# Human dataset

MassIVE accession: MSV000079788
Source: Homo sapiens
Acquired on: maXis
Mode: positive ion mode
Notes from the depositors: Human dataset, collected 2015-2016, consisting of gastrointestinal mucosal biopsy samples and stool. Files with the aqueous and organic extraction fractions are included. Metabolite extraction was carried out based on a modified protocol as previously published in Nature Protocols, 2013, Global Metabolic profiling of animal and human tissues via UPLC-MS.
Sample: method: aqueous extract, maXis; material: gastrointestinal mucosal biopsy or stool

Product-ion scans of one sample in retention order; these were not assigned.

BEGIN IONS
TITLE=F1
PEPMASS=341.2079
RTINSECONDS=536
341.209 99
323.194 60
301.225 59
186.123 100
185.118 59
175.132 93
156.091 81
133.099 69
122.096 68
108.079 69
END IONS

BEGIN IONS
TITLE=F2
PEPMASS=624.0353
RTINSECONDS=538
624.034 4
622.029 100
558.014 6
541.006 3
540.006 14
477.988 7
475.992 4
455.989 4
413.974 3
393.970 5
END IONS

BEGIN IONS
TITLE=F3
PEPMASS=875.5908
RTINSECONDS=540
440.303 7
439.300 25
438.300 100
421.291 7
420.289 21
364.261 10
284.296 19
267.295 8
266.285 17
155.010 9
END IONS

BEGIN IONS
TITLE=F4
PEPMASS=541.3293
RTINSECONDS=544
504.339 11
486.268 13
485.261 100
476.212 12
475.215 13
372.193 15
339.284 15
184.071 22
123.126 10
104.106 58
END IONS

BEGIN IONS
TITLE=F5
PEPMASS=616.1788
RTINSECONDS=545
616.174 100
614.179 13
558.167 24
557.157 36
376.084 12
352.978 12
344.233 12
343.230 12
189.963 12
109.080 11
END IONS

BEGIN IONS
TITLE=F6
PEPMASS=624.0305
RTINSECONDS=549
624.035 3
622.028 100
558.017 4
540.006 19
477.988 7
475.994 4
455.983 3
415.974 3
413.975 3
393.972 4
END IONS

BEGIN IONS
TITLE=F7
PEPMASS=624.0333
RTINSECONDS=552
624.034 3
622.030 100
558.016 4
540.004 18
477.989 7
475.995 4
455.988 4
415.972 3
413.976 3
393.971 5
END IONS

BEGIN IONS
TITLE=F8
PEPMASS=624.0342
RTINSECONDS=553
622.028 100
558.016 5
541.005 3
540.004 14
477.988 6
475.992 3
455.987 3
415.973 3
393.971 4
331.954 3
END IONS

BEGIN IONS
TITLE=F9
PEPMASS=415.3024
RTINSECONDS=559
415.299 100
356.208 10
353.220 11
336.139 9
310.159 10
294.790 10
288.895 9
270.707 10
205.117 11
127.993 10
END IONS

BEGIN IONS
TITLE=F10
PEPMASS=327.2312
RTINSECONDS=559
263.908 79
235.896 100
227.942 74
220.905 77
187.122 75
180.124 85
169.117 73
145.096 84
143.090 73
131.079 100
END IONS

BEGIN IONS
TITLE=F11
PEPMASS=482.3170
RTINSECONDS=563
343.330 7
343.305 11
342.301 19
341.301 100
339.284 7
313.270 19
310.306 9
285.273 7
123.111 7
98.979 8
END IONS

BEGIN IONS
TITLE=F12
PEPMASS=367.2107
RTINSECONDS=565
365.182 62
213.140 67
201.146 55
198.170 56
183.102 60
157.098 59
134.091 68
129.065 70
122.088 100
98.092 70
END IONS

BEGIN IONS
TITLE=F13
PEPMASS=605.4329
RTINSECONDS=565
605.435 100
303.221 23
213.151 23
149.088 23
143.080 25
131.081 33
129.064 24
121.095 24
107.082 22
105.065 24
END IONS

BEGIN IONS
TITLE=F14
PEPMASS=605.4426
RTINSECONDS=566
605.441 100
201.161 26
181.097 29
171.112 39
161.127 29
157.094 31
145.098 26
133.099 26
131.082 46
119.082 34
END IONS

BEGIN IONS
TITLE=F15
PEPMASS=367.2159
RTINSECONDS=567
349.205 100
327.220 72
279.168 69
213.161 60
172.112 72
158.098 81
135.119 68
131.092 58
129.067 95
119.085 83
END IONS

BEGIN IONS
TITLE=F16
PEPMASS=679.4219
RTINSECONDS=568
377.192 28
360.189 20
359.190 79
342.188 17
341.180 96
291.234 27
186.072 22
184.072 100
176.129 17
93.069 20
END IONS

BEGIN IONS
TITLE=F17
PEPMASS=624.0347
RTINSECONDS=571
624.031 3
622.028 100
558.014 5
540.005 15
477.988 6
475.991 4
455.985 4
413.977 4
393.970 3
331.954 3
END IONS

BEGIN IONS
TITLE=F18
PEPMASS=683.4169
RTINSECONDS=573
683.418 100
622.005 17
570.126 12
561.366 11
411.259 13
365.127 11
360.181 13
258.094 11
184.073 16
104.105 20
END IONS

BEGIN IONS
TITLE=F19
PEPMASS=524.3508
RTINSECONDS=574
524.351 16
506.344 5
342.296 2
341.291 10
258.099 3
185.069 7
184.067 100
124.995 6
104.102 20
END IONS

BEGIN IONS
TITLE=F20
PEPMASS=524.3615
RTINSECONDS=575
524.360 18
506.351 4
342.304 3
341.298 10
258.105 3
185.073 7
184.070 100
124.997 9
104.105 25
END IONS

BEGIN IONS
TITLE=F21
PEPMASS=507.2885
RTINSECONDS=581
507.290 100
421.187 8
381.156 7
367.297 6
339.259 12
337.232 10
265.235 8
244.923 8
233.047 8
154.992 12
END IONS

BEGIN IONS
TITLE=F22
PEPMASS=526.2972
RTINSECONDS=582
421.261 6
355.290 5
354.289 12
342.297 26
341.294 100
184.067 37
173.016 15
155.006 25
104.103 10
98.980 7
END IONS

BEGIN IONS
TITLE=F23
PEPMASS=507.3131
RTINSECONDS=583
507.313 100
487.194 8
462.257 9
369.383 8
367.308 23
339.285 15
311.906 8
284.965 7
177.156 7
104.098 9
END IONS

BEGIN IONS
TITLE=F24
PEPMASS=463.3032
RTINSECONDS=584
463.304 100
448.320 5
312.330 15
294.315 40
283.044 5
169.025 7
155.010 6
142.954 5
141.960 7
130.032 5
END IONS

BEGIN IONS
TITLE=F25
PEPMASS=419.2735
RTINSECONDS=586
419.277 100
381.248 7
370.898 7
359.132 7
294.144 6
218.040 6
169.099 7
168.900 7
136.057 7
45.040 7
END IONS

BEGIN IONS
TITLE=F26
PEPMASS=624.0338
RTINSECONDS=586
624.037 3
622.029 100
558.015 7
541.006 3
540.004 17
477.989 6
475.992 4
455.987 4
415.972 3
393.971 4
END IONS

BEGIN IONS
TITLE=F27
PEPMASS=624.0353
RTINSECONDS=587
624.033 3
622.030 100
558.015 5
540.007 15
477.990 6
475.991 4
455.987 3
393.970 4
351.959 2
331.956 3
END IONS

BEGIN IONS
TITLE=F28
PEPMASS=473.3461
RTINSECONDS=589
473.344 100
471.257 12
416.240 5
382.743 5
361.272 9
337.278 6
298.911 5
190.998 5
134.979 11
131.088 5
END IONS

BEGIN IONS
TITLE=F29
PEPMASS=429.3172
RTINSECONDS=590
429.317 100
400.232 3
355.130 3
335.222 3
309.240 3
255.078 4
169.029 11
141.010 3
129.068 3
113.000 7
END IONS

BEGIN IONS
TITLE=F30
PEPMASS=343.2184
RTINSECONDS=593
343.216 32
341.260 100
265.026 13
214.904 17
185.123 13
184.005 15
181.054 13
159.962 12
159.118 12
158.104 12
END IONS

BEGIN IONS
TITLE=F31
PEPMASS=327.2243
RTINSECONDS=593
327.224 100
298.288 9
218.124 9
187.105 14
178.097 15
171.080 9
167.086 9
149.013 9
132.084 9
107.088 9
END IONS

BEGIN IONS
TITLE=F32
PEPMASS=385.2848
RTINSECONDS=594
385.286 100
380.229 10
358.235 12
339.216 15
238.191 10
230.046 11
199.145 11
176.987 11
142.954 10
109.067 13
END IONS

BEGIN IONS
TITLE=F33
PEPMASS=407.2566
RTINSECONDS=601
327.232 16
300.067 12
299.070 11
281.151 11
223.067 10
169.027 100
150.047 11
114.001 12
113.000 65
94.987 14
END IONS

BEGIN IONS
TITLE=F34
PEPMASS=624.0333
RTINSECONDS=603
624.033 3
622.029 100
558.014 5
540.004 18
477.988 6
475.993 6
455.987 4
415.970 3
413.978 3
393.969 4
END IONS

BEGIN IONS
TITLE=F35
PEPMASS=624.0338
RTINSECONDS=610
624.031 4
622.028 100
558.015 6
541.008 3
540.007 18
477.989 7
475.994 4
455.987 3
415.974 3
393.970 5
END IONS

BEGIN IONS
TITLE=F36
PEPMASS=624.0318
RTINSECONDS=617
624.032 4
622.029 100
558.014 6
540.005 15
477.989 10
475.994 4
455.987 3
415.972 3
413.977 4
393.971 5
END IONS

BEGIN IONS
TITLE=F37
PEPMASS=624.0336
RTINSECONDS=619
624.032 4
622.029 100
558.014 6
540.004 16
477.989 7
475.991 5
455.986 4
415.974 3
413.974 3
393.971 4
END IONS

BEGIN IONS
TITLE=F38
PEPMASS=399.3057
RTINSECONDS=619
399.308 100
395.971 14
376.936 12
162.012 11
131.088 11
119.952 16
117.957 15
116.969 13
115.962 24
104.028 11
END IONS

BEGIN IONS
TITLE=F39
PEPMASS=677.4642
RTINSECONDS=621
677.461 10
463.238 7
441.241 7
339.290 6
335.192 6
199.112 8
191.011 7
185.073 17
184.073 100
150.029 6
END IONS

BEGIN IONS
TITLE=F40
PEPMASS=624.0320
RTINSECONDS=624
624.029 3
622.028 100
558.014 6
540.006 15
477.989 7
475.990 5
455.987 4
415.970 3
393.970 5
331.955 3
END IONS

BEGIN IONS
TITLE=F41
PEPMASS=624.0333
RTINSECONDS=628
624.031 4
622.029 100
558.014 7
540.004 16
477.990 6
475.993 4
455.985 5
415.975 3
413.976 3
393.970 5
END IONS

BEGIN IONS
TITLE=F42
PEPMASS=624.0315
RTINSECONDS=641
624.032 3
622.028 100
558.015 5
540.007 15
477.989 6
475.990 5
455.986 4
415.973 3
393.972 4
331.954 3
END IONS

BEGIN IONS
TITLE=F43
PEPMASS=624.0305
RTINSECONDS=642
622.030 100
558.016 5
540.006 16
477.990 8
475.993 4
455.985 4
415.972 3
413.977 3
393.970 4
331.953 3
END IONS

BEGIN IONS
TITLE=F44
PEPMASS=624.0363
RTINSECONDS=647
624.037 4
622.030 100
558.017 5
541.013 2
540.006 16
477.989 6
475.992 4
455.988 4
415.975 4
393.971 6
END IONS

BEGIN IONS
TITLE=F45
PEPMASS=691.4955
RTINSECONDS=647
691.490 100
648.401 8
339.215 9
286.995 7
282.148 9
239.987 8
221.139 7
206.977 8
184.074 13
173.028 9
END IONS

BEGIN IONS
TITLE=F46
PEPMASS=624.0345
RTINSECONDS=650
624.027 3
622.028 100
558.016 5
540.005 18
477.986 6
475.993 5
455.987 4
413.976 3
393.970 5
331.954 3
END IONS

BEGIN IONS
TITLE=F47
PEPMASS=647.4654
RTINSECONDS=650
647.470 100
324.940 4
321.238 4
301.148 4
278.119 4
216.888 4
213.221 4
169.997 4
156.967 4
112.999 4
END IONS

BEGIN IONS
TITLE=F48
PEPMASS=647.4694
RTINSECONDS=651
647.470 100
614.651 5
341.137 4
308.146 4
264.269 7
252.273 6
243.991 4
224.039 4
159.985 5
136.933 4
END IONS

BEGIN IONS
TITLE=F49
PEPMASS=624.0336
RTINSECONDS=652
624.036 3
622.030 100
558.018 6
540.005 17
477.990 7
475.994 4
455.984 4
415.972 4
413.977 3
393.971 6
END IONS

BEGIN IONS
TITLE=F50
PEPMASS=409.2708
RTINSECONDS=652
171.027 3
170.032 12
169.026 100
136.997 3
114.006 3
112.999 97
112.937 3
112.881 3
97.101 4
94.988 3
END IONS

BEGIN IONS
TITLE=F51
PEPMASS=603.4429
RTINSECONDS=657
603.442 100
526.104 3
493.718 2
322.933 3
317.998 3
308.138 3
301.138 3
273.238 2
204.122 2
122.875 2
END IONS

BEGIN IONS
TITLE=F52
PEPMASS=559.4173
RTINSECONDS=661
559.417 100
505.653 2
432.215 2
406.072 2
354.204 2
348.188 2
290.944 2
238.873 2
216.885 2
114.134 2
END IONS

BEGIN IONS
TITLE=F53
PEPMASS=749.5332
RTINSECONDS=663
749.535 100
607.608 4
357.147 5
356.201 4
341.312 4
313.199 4
277.172 5
259.119 5
184.070 10
177.112 4
END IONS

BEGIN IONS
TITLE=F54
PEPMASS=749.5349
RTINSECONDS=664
749.538 100
583.218 3
541.300 3
503.336 3
489.312 3
447.214 5
421.216 3
413.936 4
222.112 3
184.074 6
END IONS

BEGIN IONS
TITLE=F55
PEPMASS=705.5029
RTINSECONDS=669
705.503 100
541.255 2
376.306 2
363.161 2
361.158 3
351.241 2
343.180 2
213.029 2
184.067 5
126.979 2
END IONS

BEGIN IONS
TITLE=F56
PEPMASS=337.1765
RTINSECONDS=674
227.042 35
199.003 31
189.011 100
174.995 50
171.001 85
167.011 35
156.990 35
153.004 42
140.995 42
131.006 56
END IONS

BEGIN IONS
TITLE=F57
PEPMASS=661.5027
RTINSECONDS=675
661.504 100
617.187 2
379.290 2
355.235 1
337.205 2
337.171 2
319.196 2
189.011 2
184.087 2
169.027 2
END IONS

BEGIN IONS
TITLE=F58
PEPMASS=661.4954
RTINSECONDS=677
661.494 100
437.760 1
428.782 1
337.224 2
337.175 2
335.161 1
334.168 1
331.260 1
279.198 1
149.096 1
END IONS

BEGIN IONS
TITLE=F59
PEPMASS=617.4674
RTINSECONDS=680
617.468 100
558.029 6
540.014 12
478.964 3
477.992 4
475.997 3
455.995 4
415.975 3
393.976 5
331.957 6
END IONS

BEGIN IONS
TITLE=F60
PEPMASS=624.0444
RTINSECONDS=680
624.047 4
622.039 100
558.025 6
540.014 16
477.998 9
475.999 5
455.994 4
415.982 3
393.978 4
331.959 4
END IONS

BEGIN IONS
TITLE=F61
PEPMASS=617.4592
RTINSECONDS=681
617.459 100
558.014 3
557.169 2
540.008 9
477.985 3
455.995 2
393.957 4
370.194 2
331.948 1
248.991 1
END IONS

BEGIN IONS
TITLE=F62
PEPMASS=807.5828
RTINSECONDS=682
807.580 100
804.627 3
546.208 2
384.169 2
252.286 3
223.135 2
184.072 9
169.058 2
142.950 3
131.106 4
END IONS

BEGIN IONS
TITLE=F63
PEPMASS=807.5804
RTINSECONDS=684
807.578 100
804.647 2
617.147 2
476.287 3
475.256 2
341.307 3
205.154 2
204.085 5
184.073 14
177.117 3
END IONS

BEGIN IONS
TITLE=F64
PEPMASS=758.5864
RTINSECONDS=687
301.273 6
257.249 14
185.078 11
184.073 100
177.115 11
175.090 4
169.193 8
161.115 5
133.084 5
117.092 4
END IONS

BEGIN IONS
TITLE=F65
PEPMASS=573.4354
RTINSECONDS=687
573.430 100
507.779 2
348.983 2
337.139 2
263.944 2
242.154 2
214.226 4
168.964 2
149.086 2
148.975 2
END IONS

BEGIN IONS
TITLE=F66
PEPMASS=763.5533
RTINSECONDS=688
763.552 100
760.611 2
760.557 2
553.391 2
533.191 2
509.977 2
233.139 2
186.080 3
185.081 3
184.073 10
END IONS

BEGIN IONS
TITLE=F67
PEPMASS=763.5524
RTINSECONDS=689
763.552 100
496.191 2
432.229 1
298.891 1
235.168 1
214.226 1
211.145 2
185.075 2
184.073 8
177.112 1
END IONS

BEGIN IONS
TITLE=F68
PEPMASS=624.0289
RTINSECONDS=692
624.028 3
622.025 100
558.011 5
541.005 2
540.002 15
477.985 7
475.992 3
455.982 3
413.972 3
393.966 3
END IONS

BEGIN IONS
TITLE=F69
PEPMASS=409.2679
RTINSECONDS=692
253.251 9
249.067 10
233.031 10
198.035 14
170.024 13
169.024 100
136.997 12
112.998 96
109.097 11
94.990 9
END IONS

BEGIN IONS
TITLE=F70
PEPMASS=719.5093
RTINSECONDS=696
719.509 100
543.897 1
481.254 1
409.027 1
403.195 1
363.290 1
282.988 1
213.213 1
184.069 2
170.195 1
END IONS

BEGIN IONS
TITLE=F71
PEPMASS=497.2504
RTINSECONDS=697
497.245 100
466.229 14
465.223 34
463.210 10
318.948 11
270.942 14
250.961 13
169.020 9
156.959 57
131.001 9
END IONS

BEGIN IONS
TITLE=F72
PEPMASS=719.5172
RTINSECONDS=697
719.519 100
496.168 1
363.277 1
363.160 1
335.236 1
303.274 1
265.074 1
184.069 2
169.198 1
117.092 1
END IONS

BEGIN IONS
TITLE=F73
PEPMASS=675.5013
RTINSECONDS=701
675.502 100
672.617 1
431.026 1
341.313 1
334.184 1
288.241 2
258.291 1
223.073 1
197.098 1
105.067 1
END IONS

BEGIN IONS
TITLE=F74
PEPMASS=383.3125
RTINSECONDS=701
383.310 100
331.215 8
313.211 8
240.970 7
161.098 8
155.016 10
143.085 8
137.004 8
109.103 15
97.967 8
END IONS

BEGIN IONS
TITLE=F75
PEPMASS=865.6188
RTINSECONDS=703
865.620 100
509.232 3
507.224 3
341.308 3
301.260 3
260.962 3
191.003 3
184.072 3
169.196 4
112.999 3
END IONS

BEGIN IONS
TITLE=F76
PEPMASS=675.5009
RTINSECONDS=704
675.501 100
571.744 1
548.920 1
475.273 1
406.312 1
321.251 1
314.269 1
257.248 1
172.202 1
110.075 1
END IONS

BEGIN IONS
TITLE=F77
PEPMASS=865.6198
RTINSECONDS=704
865.618 100
688.909 3
592.151 3
509.226 4
489.219 5
337.164 4
310.158 5
251.081 3
229.923 3
169.027 4
END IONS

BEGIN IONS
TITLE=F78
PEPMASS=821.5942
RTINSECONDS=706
821.593 100
638.352 3
634.305 3
633.568 3
555.239 3
264.271 4
204.087 4
184.067 5
161.118 3
133.083 4
END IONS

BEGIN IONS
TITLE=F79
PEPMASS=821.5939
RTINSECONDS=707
821.595 100
819.787 2
497.263 3
465.239 2
352.982 2
283.292 2
271.241 2
268.970 2
266.164 2
245.123 2
END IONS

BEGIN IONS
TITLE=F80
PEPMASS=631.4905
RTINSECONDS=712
631.493 100
617.004 1
421.316 1
351.252 1
347.197 1
333.827 1
331.257 1
321.246 2
215.234 2
101.867 1
END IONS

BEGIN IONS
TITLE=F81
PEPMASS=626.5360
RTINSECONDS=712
624.049 65
623.043 100
541.018 14
359.319 18
302.290 13
301.281 44
213.224 32
175.139 15
169.197 34
133.090 12
END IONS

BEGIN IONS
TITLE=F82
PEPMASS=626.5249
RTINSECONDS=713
624.034 44
623.038 100
542.018 19
541.015 12
478.992 11
301.277 36
257.251 14
213.226 23
191.129 11
169.197 30
END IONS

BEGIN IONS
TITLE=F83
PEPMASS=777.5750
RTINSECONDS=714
777.575 100
763.174 1
598.514 2
497.277 3
479.260 2
341.319 2
302.977 1
214.236 1
184.075 2
169.199 2
END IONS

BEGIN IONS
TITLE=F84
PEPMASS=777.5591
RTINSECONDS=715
777.561 100
497.259 1
477.268 1
302.271 1
301.267 1
246.086 1
185.081 1
184.070 3
169.189 1
133.085 1
END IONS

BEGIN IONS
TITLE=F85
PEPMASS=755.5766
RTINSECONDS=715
301.274 8
214.219 9
213.222 10
184.071 100
177.110 14
169.193 29
133.084 17
124.999 11
117.089 8
111.115 11
END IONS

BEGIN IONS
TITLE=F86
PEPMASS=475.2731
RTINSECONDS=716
475.272 100
473.339 18
443.242 18
363.170 38
341.301 63
307.103 20
256.977 18
251.040 42
209.023 17
134.983 46
END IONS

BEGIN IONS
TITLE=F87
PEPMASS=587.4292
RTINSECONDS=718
587.429 100
558.008 3
421.238 4
342.834 2
333.256 2
301.140 3
299.127 7
271.124 3
212.086 2
137.040 2
END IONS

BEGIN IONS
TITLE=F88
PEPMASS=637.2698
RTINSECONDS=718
637.268 37
582.208 53
581.208 100
526.156 15
525.151 54
469.095 10
394.072 10
393.062 50
337.005 48
147.108 13
END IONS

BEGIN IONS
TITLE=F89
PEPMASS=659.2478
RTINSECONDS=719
659.249 100
584.223 5
583.250 6
583.217 5
526.331 5
374.927 4
264.243 5
204.077 9
184.068 6
138.046 7
END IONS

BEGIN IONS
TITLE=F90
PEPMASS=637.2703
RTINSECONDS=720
637.273 33
582.213 53
581.212 100
526.152 20
525.154 53
469.095 13
394.068 12
393.064 55
337.007 47
147.108 13
END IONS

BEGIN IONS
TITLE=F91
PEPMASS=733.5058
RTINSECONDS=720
733.503 100
341.288 2
268.956 2
263.214 2
258.230 4
255.923 1
210.992 2
184.106 3
184.063 14
156.998 1
END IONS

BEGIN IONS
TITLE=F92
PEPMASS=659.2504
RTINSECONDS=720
659.246 100
617.143 14
581.216 19
576.362 12
468.770 13
435.189 11
327.202 12
301.254 12
264.250 15
202.021 11
END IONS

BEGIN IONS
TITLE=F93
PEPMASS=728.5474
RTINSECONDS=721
345.281 18
301.257 27
258.237 21
257.234 100
235.143 21
213.213 19
184.064 16
177.102 37
169.185 49
135.098 23
END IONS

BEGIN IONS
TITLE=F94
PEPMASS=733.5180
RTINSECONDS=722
733.518 100
505.486 1
473.298 1
407.306 1
302.269 1
257.237 1
184.068 11
182.850 1
179.108 1
109.135 1
END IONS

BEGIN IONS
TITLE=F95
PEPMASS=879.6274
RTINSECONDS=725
879.627 100
871.464 2
341.291 3
305.981 2
301.272 2
215.241 2
185.178 2
134.092 2
117.092 2
100.119 2
END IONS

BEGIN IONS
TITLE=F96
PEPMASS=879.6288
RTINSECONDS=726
879.632 100
569.602 2
528.359 2
497.247 2
348.282 2
279.172 2
169.192 2
135.875 2
118.094 2
117.092 2
END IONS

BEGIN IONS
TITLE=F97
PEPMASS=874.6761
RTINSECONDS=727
491.393 35
301.271 60
285.274 39
257.244 100
213.218 82
177.109 34
173.109 39
169.191 96
133.085 48
117.088 61
END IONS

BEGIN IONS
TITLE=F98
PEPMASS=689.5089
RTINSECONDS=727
689.509 100
687.423 3
615.562 2
602.036 3
482.809 2
470.808 2
372.207 2
330.891 2
327.188 3
197.227 2
END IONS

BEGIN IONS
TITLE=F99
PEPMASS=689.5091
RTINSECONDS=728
689.510 100
555.857 2
540.300 2
442.855 2
348.842 2
336.093 2
318.917 2
285.045 2
266.931 2
181.050 2
END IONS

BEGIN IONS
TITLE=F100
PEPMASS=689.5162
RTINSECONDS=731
689.517 100
354.889 1
341.294 1
214.230 1
184.070 1
176.138 1
128.150 1
END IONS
